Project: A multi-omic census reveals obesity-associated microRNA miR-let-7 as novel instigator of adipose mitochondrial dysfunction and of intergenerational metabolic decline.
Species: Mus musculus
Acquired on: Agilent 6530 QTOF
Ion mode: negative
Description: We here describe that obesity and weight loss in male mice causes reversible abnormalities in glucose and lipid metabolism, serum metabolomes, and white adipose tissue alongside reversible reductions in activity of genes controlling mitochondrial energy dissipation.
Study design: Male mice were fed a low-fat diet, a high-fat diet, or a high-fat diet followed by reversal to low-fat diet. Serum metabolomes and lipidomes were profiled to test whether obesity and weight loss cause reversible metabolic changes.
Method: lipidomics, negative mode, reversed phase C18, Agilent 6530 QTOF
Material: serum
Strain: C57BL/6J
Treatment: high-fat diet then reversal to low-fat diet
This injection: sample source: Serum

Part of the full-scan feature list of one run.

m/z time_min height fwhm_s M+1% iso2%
1440.857 4.81 1.3e3 4 85 -
574.444 4.81 1.3e3 7 - -
221.007 4.81 1.3e3 7 - -
869.584 4.81 1.2e3 5 - -
579.415 4.81 1.2e3 2 - -
169.066 4.81 1.2e3 6 - -
745.555 4.81 1.2e3 8 - -
131.037 4.81 1.1e3 3 - -
795.538 4.82 2.3e3 6 - -
491.382 4.82 2.0e3 5 - -
361.130 4.82 1.9e3 4 - -
363.326 4.82 1.8e3 6 - -
325.313 4.82 1.7e3 19 - -
533.381 4.82 1.5e3 5 - -
583.388 4.82 1.5e3 8 - -
261.063 4.82 1.4e3 8 - -
292.036 4.82 1.3e3 7 - -
195.995 4.82 1.2e3 5 - -
402.148 4.82 1.2e3 8 - -
137.037 4.82 1.2e3 7 - -
876.567 4.82 1.1e3 16 - -
361.237 4.82 1.1e3 5 - -
249.156 4.82 1.1e3 7 - -
292.205 4.83 2.0e3 10 - -
363.143 4.83 1.5e3 7 - -
220.086 4.83 1.4e3 7 - -
868.554 4.83 1.2e3 10 - -
824.552 4.83 1.1e3 6 - -
117.017 4.83 1.1e3 6 - -
712.498 4.84 2.7e3 4 56 -
335.222 4.84 2.1e3 32 - -
1051.575 4.84 1.6e3 6 - -
202.075 4.84 1.6e3 3 - -
202.036 4.84 1.4e3 3 - -
129.057 4.84 1.4e3 12 - -
821.541 4.84 1.3e3 5 - -
493.376 4.84 1.3e3 7 - -
397.334 4.84 1.1e3 6 - -
447.209 4.84 1.5e3 16 - -
71.017 4.84 1.3e3 7 - -
1003.574 4.84 1.2e3 13 - -
579.401 4.85 1.5e3 3 50 -
672.525 4.86 1.5e3 6 - -
851.563 4.86 1.3e3 17 - -
417.332 4.87 1.1e3 15 - -
768.524 4.87 1.1e3 5 - -
269.092 4.88 2.4e3 12 - -
425.366 4.89 3.4e3 27 - -
225.007 4.89 3.0e3 14 - -
850.563 4.89 1.9e3 9 - -
1036.567 4.89 1.4e3 7 66 -
202.039 4.89 1.4e3 4 - -
138.026 4.89 1.2e3 4 - -
740.539 4.89 1.1e3 3 - -
826.561 4.90 2.9e3 9 57 -
954.566 4.90 2.9e3 7 60 29
212.101 4.90 1.5e3 7 - -
254.223 4.90 1.4e3 25 - -
1004.580 4.91 2.3e3 10 - -
575.434 4.91 1.6e3 10 - -
269.249 4.92 2.2e3 27 - -
352.216 4.92 1.9e3 28 - -
915.598 4.92 1.2e3 2 - -
744.562 4.93 2.5e3 9 - -
780.564 4.93 2.1e3 6 50 -
285.184 4.93 1.6e3 19 - -
1005.585 4.94 1.4e3 10 - -
292.045 4.94 1.1e3 6 - -
59.080 4.94 3.4e3 8 - -
936.579 4.94 1.1e3 5 64 -
745.563 4.95 1.3e3 10 - -
138.023 4.95 1.1e3 8 - -
994.577 4.96 2.2e3 7 59 -
203.032 4.96 1.6e3 9 - -
269.093 4.97 2.1e3 5 - -
197.052 4.98 1.9e3 23 - -
895.570 4.98 1.9e3 8 - -
202.036 4.99 1.4e3 4 - -
1022.564 4.99 1.2e3 7 70 -
1028.580 4.99 3.1e3 6 68 34
971.581 4.99 2.8e3 7 39 -
736.514 4.99 2.6e3 2 - -
702.546 4.99 1.5e3 8 - -
321.004 4.99 1.2e3 11 - -
421.161 4.99 1.1e3 6 - -
224.029 5.00 3.0e3 13 - -
121.034 5.00 1.7e3 10 - -
1052.576 5.00 1.7e3 8 - -
335.036 5.00 1.6e3 9 - -
829.580 5.00 1.6e3 10 41 -
1110.585 5.00 1.5e3 7 - -
538.485 5.00 1.2e3 8 - -
253.144 5.00 1.2e3 5 - -
221.010 5.00 1.1e3 5 - -
499.175 5.01 1.6e3 7 - -
507.367 5.01 1.1e3 29 - -
439.381 5.02 1.8e3 23 - -
353.210 5.02 1.7e3 17 - -
284.270 5.02 1.4e3 20 - -
209.010 5.02 1.3e3 6 - -
1051.571 5.02 1.2e3 5 - -
828.575 5.03 3.0e3 8 - -
223.145 5.03 1.7e3 5 - -
570.511 5.04 2.6e3 7 51 -
577.448 5.04 2.1e3 9 47 -
160.063 5.04 1.3e3 13 - -
195.089 5.04 1.2e3 4 - -
852.573 5.04 2.2e3 13 62 -
577.446 5.04 1.9e3 6 51 -
410.317 5.05 1.4e3 16 - -
1138.570 5.05 1.2e3 5 67 -
1062.582 5.06 2.2e3 4 53 22
101.004 5.06 2.1e3 3 - -
340.130 5.06 1.6e3 6 - -
288.019 5.06 1.4e3 11 - -
726.935 5.06 1.2e3 5 93 -
1056.568 5.07 1.9e3 5 54 -
568.495 5.07 1.9e3 7 40 -
171.135 5.07 1.7e3 3 - -
233.033 5.07 1.3e3 3 - -
430.161 5.07 1.2e3 4 - -
718.484 5.08 1.9e3 7 59 -
799.556 5.08 1.1e3 10 67 -
736.496 5.09 2.5e3 7 - -
297.087 5.09 2.1e3 8 - -
297.244 5.09 1.1e3 11 - -
974.564 5.09 3.4e3 8 56 28
155.005 5.09 3.1e3 53 - -
688.495 5.09 2.7e3 6 - -
694.484 5.09 2.0e3 5 49 -
761.590 5.09 2.0e3 6 - -
1656.134 5.09 1.8e3 5 112 59
104.037 5.09 1.5e3 14 - -
210.042 5.10 1.1e3 48 - -
1480.886 5.11 1.9e3 8 91 53
203.031 5.11 1.6e3 5 - -
861.572 5.11 1.2e3 2 - -
862.581 5.11 1.2e3 4 - -
739.515 5.12 1.9e3 6 41 -
449.152 5.12 1.7e3 26 - -
821.573 5.12 1.2e3 6 - -
135.033 5.13 2.0e3 33 - -
830.573 5.13 1.3e3 7 67 96
728.559 5.13 1.1e3 15 - -
778.542 5.13 2.0e3 10 - -
221.017 5.13 1.3e3 4 - -
616.499 5.14 1.1e3 7 - -
873.585 5.16 1.1e3 3 - -
232.979 5.18 1.2e3 16 - -
236.975 5.18 2.1e3 11 - -
1670.133 5.18 2.0e3 5 95 67
779.544 5.18 1.2e3 7 48 -
851.566 5.19 2.0e3 6 - -
956.973 5.19 1.6e3 23 - -
176.060 5.19 1.4e3 9 - -
974.574 5.19 1.2e3 6 - -
700.573 5.19 1.1e3 5 55 -
855.584 5.20 1.3e3 10 - -
1022.565 5.20 1.3e3 11 - -
288.016 5.20 1.1e3 3 - -
856.578 5.21 1.2e3 9 - -
998.565 5.22 2.3e3 8 - -
744.513 5.22 1.4e3 3 73 -
421.332 5.23 1.8e3 12 - -
292.057 5.23 1.3e3 5 - -
999.570 5.24 1.4e3 8 - -
1004.583 5.25 2.8e3 7 - -
171.135 5.26 1.7e3 10 - -
197.053 5.26 1.7e3 12 - -
1028.582 5.26 1.3e3 9 59 -
195.084 5.26 1.2e3 8 - -
219.008 5.26 1.2e3 37 - -
1625.144 5.27 2.6e3 13 - -
902.607 5.27 2.1e3 8 - -
725.558 5.27 1.4e3 7 46 -
983.017 5.27 1.1e3 12 - -
1005.585 5.28 1.5e3 8 - -
269.250 5.28 1.5e3 8 - -
872.595 5.28 2.1e3 15 66 -
655.529 5.29 2.6e3 7 59 -
217.126 5.29 2.1e3 6 - -
744.592 5.29 1.4e3 8 - -
353.214 5.29 1.1e3 6 - -
447.347 5.30 2.5e3 6 37 -
594.511 5.30 2.5e3 7 49 -
896.577 5.31 2.9e3 19 - -
203.032 5.31 1.9e3 45 - -
507.357 5.31 1.2e3 10 - -
195.088 5.32 1.2e3 11 - -
696.497 5.33 1.5e3 9 - -
285.183 5.33 1.5e3 5 - -
577.448 5.34 2.2e3 8 44 -
113.074 5.34 1.5e3 8 - -
718.538 5.34 1.1e3 9 - -
1650.158 5.35 1.9e3 9 89 57
1024.580 5.35 1.5e3 8 52 -
171.139 5.35 1.4e3 2 - -
721.500 5.35 1.2e3 15 - -
920.572 5.36 2.5e3 7 43 -
1030.597 5.36 2.3e3 9 55 27
1674.159 5.36 1.6e3 7 90 51
554.516 5.37 2.7e3 7 41 -
742.573 5.37 2.4e3 4 49 -
657.545 5.37 1.8e3 7 65 -
897.583 5.37 1.6e3 10 - -
1546.077 5.37 1.1e3 6 91 56
269.092 5.38 1.6e3 9 - -
927.588 5.38 1.5e3 10 - -
297.088 5.38 1.2e3 11 - -
720.499 5.38 2.6e3 8 - -
1000.580 5.38 2.0e3 12 - -
1468.883 5.38 1.1e3 7 80 39
708.498 5.39 2.4e3 9 43 -
225.010 5.40 1.3e3 8 - -
353.211 5.40 1.1e3 3 - -
1626.160 5.41 1.9e3 20 90 -
897.581 5.41 1.5e3 3 - -
1001.583 5.41 1.3e3 11 - -
1082.584 5.42 1.2e3 6 65 -
1088.601 5.42 1.2e3 6 53 -
463.015 5.42 2.7e3 12 - -
285.186 5.42 1.9e3 12 - -
224.031 5.42 1.7e3 4 - -
1008.581 5.42 1.3e3 9 - -
223.144 5.42 1.2e3 5 - -
341.115 5.42 1.1e3 15 - -
221.014 5.42 1.1e3 5 - -
253.037 5.43 1.3e3 6 - -
291.012 5.44 1.6e3 3 - -
239.099 5.45 3.1e3 15 - -
815.624 5.45 2.1e3 6 - -
672.500 5.45 1.8e3 7 - -
771.522 5.45 1.6e3 4 - -
283.035 5.46 2.1e3 34 - -
101.005 5.46 1.7e3 16 - -
722.515 5.46 1.3e3 9 - -
202.040 5.46 1.3e3 8 - -
912.597 5.46 1.3e3 8 - -
1602.162 5.47 2.0e3 6 83 51
186.042 5.47 1.8e3 45 - -
770.519 5.47 2.7e3 6 - -
823.546 5.47 2.0e3 5 - -
887.579 5.47 1.2e3 17 58 -
800.583 5.48 2.0e3 7 62 -
916.597 5.50 1.9e3 16 - -
292.026 5.50 1.8e3 6 - -
673.493 5.50 1.1e3 10 - -
796.550 5.51 1.9e3 11 - -
886.574 5.51 1.3e3 5 - -
292.057 5.51 1.2e3 6 - -
176.059 5.52 1.2e3 7 - -
1660.166 5.52 2.0e3 8 94 50
823.560 5.52 1.4e3 8 - -
1628.174 5.52 1.3e3 9 61 -
885.568 5.52 1.1e3 5 - -
834.584 5.52 1.1e3 8 - -
802.594 5.53 2.5e3 9 54 -
1524.094 5.53 1.2e3 6 74 41
338.237 5.53 1.1e3 9 - -
353.213 5.53 1.1e3 13 - -
977.586 5.55 1.9e3 13 - -
758.519 5.55 1.5e3 6 61 -
841.608 5.57 3.4e3 6 - -
795.557 5.57 2.1e3 12 - -
217.127 5.57 2.0e3 2 - -
156.031 5.57 1.3e3 13 - -
309.184 5.57 1.7e3 25 - -
195.088 5.59 1.3e3 4 - -
876.562 5.59 1.2e3 12 61 -
1058.583 5.61 1.7e3 10 58 -
212.101 5.61 1.6e3 55 - -
1064.602 5.62 2.1e3 8 64 30
908.598 5.62 1.2e3 5 67 -
575.434 5.62 1.1e3 6 54 -
171.137 5.63 1.7e3 17 - -
984.602 5.63 1.7e3 10 - -
61.991 5.64 1.5e3 10 - -
563.465 5.64 1.2e3 9 - -
353.345 5.65 3.2e3 12 32 -
291.012 5.65 2.4e3 9 - -
644.531 5.65 2.4e3 6 49 -
225.009 5.65 2.0e3 7 - -
241.219 5.65 1.7e3 32 - -
335.036 5.65 1.5e3 8 - -
253.038 5.65 1.5e3 7 - -
545.016 5.65 1.3e3 7 - -
221.013 5.65 1.1e3 3 - -
297.087 5.65 1.1e3 11 - -
856.604 5.66 2.5e3 17 - -
453.397 5.66 2.1e3 22 - -
300.013 5.66 1.7e3 59 - -
285.185 5.66 1.6e3 10 - -
209.007 5.66 1.5e3 9 - -
373.014 5.66 1.1e3 7 - -
1140.585 5.66 1.1e3 9 - -
469.031 5.67 1.8e3 8 - -
422.134 5.67 1.4e3 9 - -
800.604 5.67 1.2e3 4 - -
143.995 5.67 3.3e3 10 - -
1482.901 5.67 3.2e3 6 89 55
291.201 5.67 2.4e3 9 - -
151.002 5.67 1.5e3 17 - -
340.129 5.67 1.4e3 15 - -
116.975 5.67 1.2e3 10 - -
276.998 5.67 1.2e3 6 - -
904.601 5.67 1.1e3 5 - -
780.520 5.68 2.9e3 7 58 -
224.028 5.68 2.7e3 11 - -
269.096 5.68 2.0e3 24 - -
288.016 5.68 1.6e3 5 - -
910.522 5.69 3.4e3 6 49 -
992.525 5.69 2.1e3 5 54 -
776.570 5.69 1.4e3 7 53 -
202.035 5.69 1.1e3 18 - -
179.059 5.70 1.8e3 16 - -
269.249 5.70 1.7e3 31 - -
986.512 5.70 1.2e3 4 48 -
876.612 5.71 2.9e3 9 58 -
911.522 5.71 1.6e3 4 - -
857.608 5.71 1.4e3 16 - -
798.535 5.71 1.4e3 9 - -
572.481 5.72 1.6e3 4 - -
834.528 5.72 1.3e3 7 - -
650.498 5.72 1.1e3 7 64 -
1166.602 5.72 1.1e3 7 60 -
647.458 5.72 1.1e3 6 - -
778.594 5.73 2.2e3 6 46 -
1090.615 5.73 1.9e3 7 58 32
1084.599 5.73 1.6e3 9 78 -
934.612 5.73 1.1e3 5 63 -
309.178 5.74 1.7e3 3 - -
782.532 5.74 1.2e3 7 - -
867.612 5.76 1.7e3 3 - -
582.511 5.76 1.6e3 6 47 -
1002.596 5.76 3.1e3 10 69 29
788.620 5.76 1.7e3 8 - -
752.585 5.77 2.1e3 2 - -
822.571 5.77 1.8e3 17 - -
1135.709 5.78 1.2e3 5 69 -
639.568 5.79 1.3e3 10 - -
654.476 5.79 1.1e3 8 54 -
904.626 5.80 3.1e3 9 65 26
806.533 5.80 2.5e3 12 54 -
653.470 5.81 2.5e3 8 - -
236.974 5.81 1.6e3 5 - -
833.608 5.82 2.2e3 10 - -
449.153 5.82 1.2e3 37 - -
752.600 5.83 2.4e3 6 62 22
584.512 5.83 1.5e3 7 42 -
929.629 5.84 2.1e3 8 44 -
946.580 5.84 1.6e3 7 56 -
813.626 5.84 1.5e3 8 - -
878.598 5.84 1.4e3 4 73 -
896.616 5.84 1.3e3 6 - -
856.590 5.85 1.5e3 9 - -
878.611 5.86 1.2e3 8 - -
176.059 5.86 1.1e3 9 - -
812.625 5.87 2.1e3 13 - -
292.043 5.87 1.8e3 3 - -
236.976 5.87 1.6e3 4 - -
923.592 5.88 2.9e3 8 - -
775.554 5.88 2.6e3 15 - -
156.031 5.88 1.1e3 19 - -
802.610 5.89 1.2e3 11 60 -
1026.595 5.90 2.7e3 10 55 -
814.636 5.91 1.1e3 6 59 -
171.137 5.91 1.7e3 10 - -
873.616 5.91 1.3e3 9 - -
817.639 5.92 2.8e3 10 - -
1108.600 5.92 1.5e3 8 - -
128.037 5.92 1.1e3 4 - -
219.008 5.93 1.3e3 21 - -
1114.616 5.94 1.7e3 9 - -
284.272 5.94 1.1e3 4 - -
283.036 5.95 2.2e3 77 - -
762.535 5.95 1.4e3 2 - -
886.612 5.95 1.1e3 8 - -
489.396 5.95 3.3e3 8 51 -
374.998 5.95 1.4e3 3 - -
740.604 5.95 1.3e3 9 69 -
353.213 5.95 1.3e3 22 - -
825.549 5.96 2.6e3 7 - -
217.126 5.96 1.8e3 3 - -
269.248 5.96 1.6e3 14 - -
736.530 5.97 2.0e3 14 - -
1115.618 5.97 1.2e3 10 - -
800.626 5.98 1.5e3 8 53 -
284.270 5.98 1.5e3 32 - -
622.542 5.98 1.3e3 8 - -
212.102 5.98 1.3e3 11 - -
984.609 5.98 1.3e3 6 51 -
1058.625 5.99 1.1e3 7 67 -
745.550 5.99 1.1e3 9 - -
976.624 6.00 3.2e3 7 56 31
369.303 6.00 2.8e3 7 29 -
467.412 6.00 1.3e3 16 - -
737.533 6.00 1.1e3 16 - -
113.074 6.00 1.8e3 19 - -
577.449 6.00 1.6e3 7 48 -
269.094 6.01 2.2e3 8 - -
